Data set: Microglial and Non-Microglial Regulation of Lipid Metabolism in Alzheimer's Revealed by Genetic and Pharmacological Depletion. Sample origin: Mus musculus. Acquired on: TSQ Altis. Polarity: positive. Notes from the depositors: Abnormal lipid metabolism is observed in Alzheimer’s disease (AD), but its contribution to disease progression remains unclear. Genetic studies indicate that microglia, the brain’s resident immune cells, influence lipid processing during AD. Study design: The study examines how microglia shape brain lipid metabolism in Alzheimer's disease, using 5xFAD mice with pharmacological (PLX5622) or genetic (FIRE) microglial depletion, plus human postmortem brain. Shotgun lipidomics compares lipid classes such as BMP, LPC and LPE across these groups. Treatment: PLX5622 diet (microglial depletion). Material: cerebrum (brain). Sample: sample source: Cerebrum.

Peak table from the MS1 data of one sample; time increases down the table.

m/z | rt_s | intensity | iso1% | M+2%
500.3 | 2 | 4.0e5 | - | -
936.0 | 8 | 2.6e5 | - | -
925.4 | 10 | 3.9e5 | - | -
875.3 | 10 | 3.4e5 | - | -
881.3 | 11 | 2.8e5 | - | -
963.9 | 11 | 2.7e5 | - | -
896.9 | 12 | 3.1e5 | - | -
854.2 | 13 | 5.3e5 | - | -
885.5 | 13 | 4.0e5 | - | -
967.8 | 13 | 2.7e5 | - | -
876.4 | 14 | 3.3e5 | - | -
892.3 | 14 | 2.6e5 | - | -
920.4 | 15 | 2.8e5 | - | -
994.2 | 15 | 2.7e5 | - | -
933.4 | 15 | 2.6e5 | - | -
710.3 | 16 | 9.0e5 | - | -
650.5 | 16 | 2.9e5 | - | -
898.6 | 17 | 4.6e5 | - | -
593.5 | 17 | 4.2e5 | - | -
567.0 | 17 | 3.5e5 | - | -
996.3 | 17 | 3.2e5 | - | -
939.6 | 18 | 4.5e5 | - | -
924.6 | 18 | 2.8e5 | - | -
878.4 | 19 | 3.7e5 | - | -
946.1 | 20 | 3.6e5 | - | -
881.8 | 20 | 3.5e5 | - | -
621.8 | 20 | 3.2e5 | - | -
929.1 | 20 | 3.1e5 | - | -
949.4 | 20 | 2.6e5 | - | -
908.4 | 21 | 4.4e5 | - | -
888.9 | 21 | 3.4e5 | - | -
507.9 | 21 | 3.0e5 | - | -
904.2 | 21 | 2.7e5 | - | -
955.4 | 22 | 3.0e5 | 90 | -
826.9 | 23 | 4.0e5 | - | -
873.4 | 23 | 3.5e5 | - | -
973.8 | 23 | 3.1e5 | - | -
986.3 | 23 | 3.0e5 | - | -
962.1 | 23 | 2.9e5 | - | -
962.5 | 24 | 3.2e5 | 75 | -
960.2 | 24 | 2.8e5 | - | -
998.5 | 24 | 2.8e5 | - | -
877.0 | 25 | 3.8e5 | - | -
978.5 | 25 | 3.1e5 | - | -
955.7 | 25 | 2.9e5 | - | -
870.3 | 26 | 6.1e5 | - | -
599.5 | 26 | 3.4e5 | - | -
910.0 | 26 | 3.0e5 | - | -
925.3 | 26 | 2.8e5 | - | -
953.8 | 26 | 2.7e5 | - | -
598.8 | 27 | 4.2e5 | - | -
976.1 | 27 | 3.1e5 | - | -
936.5 | 27 | 2.7e5 | - | -
912.4 | 28 | 3.5e5 | - | -
926.1 | 28 | 3.3e5 | - | -
985.2 | 28 | 2.9e5 | - | -
911.4 | 29 | 3.1e5 | - | -
931.1 | 29 | 2.8e5 | - | -
853.0 | 29 | 2.8e5 | - | -
592.4 | 29 | 2.7e5 | - | -
889.0 | 29 | 2.6e5 | - | -
720.5 | 30 | 4.2e5 | - | -
971.7 | 30 | 3.8e5 | - | -
911.8 | 30 | 3.8e5 | - | -
890.6 | 30 | 3.6e5 | - | -
930.7 | 30 | 3.3e5 | - | -
905.1 | 30 | 3.2e5 | - | -
968.4 | 30 | 3.0e5 | - | -
951.9 | 30 | 3.0e5 | - | -
923.5 | 30 | 2.6e5 | - | -
908.8 | 31 | 3.0e5 | - | -
989.9 | 31 | 3.0e5 | - | -
559.6 | 32 | 3.6e5 | - | -
623.7 | 32 | 3.1e5 | - | -
927.1 | 32 | 2.7e5 | - | -
992.2 | 32 | 2.6e5 | - | -
898.7 | 33 | 4.5e5 | - | -
910.9 | 33 | 3.2e5 | - | -
966.8 | 33 | 2.9e5 | - | -
935.3 | 33 | 2.8e5 | - | -
922.8 | 33 | 2.8e5 | - | -
656.0 | 33 | 2.7e5 | - | -
882.3 | 34 | 3.6e5 | - | -
970.1 | 34 | 3.4e5 | - | -
924.0 | 34 | 3.2e5 | - | -
727.7 | 35 | 6.2e5 | - | -
981.8 | 35 | 3.2e5 | - | -
642.7 | 35 | 2.5e5 | - | -
902.2 | 35 | 2.5e5 | - | -
882.6 | 36 | 4.8e5 | - | -
965.2 | 36 | 2.8e5 | - | -
747.3 | 37 | 1.2e6 | - | -
940.5 | 37 | 3.5e5 | - | -
977.6 | 37 | 3.5e5 | - | -
909.6 | 37 | 3.3e5 | - | -
913.0 | 37 | 2.9e5 | - | -
609.4 | 37 | 2.9e5 | - | -
611.7 | 37 | 2.8e5 | - | -
580.8 | 37 | 2.7e5 | - | -
647.6 | 38 | 5.3e5 | - | -
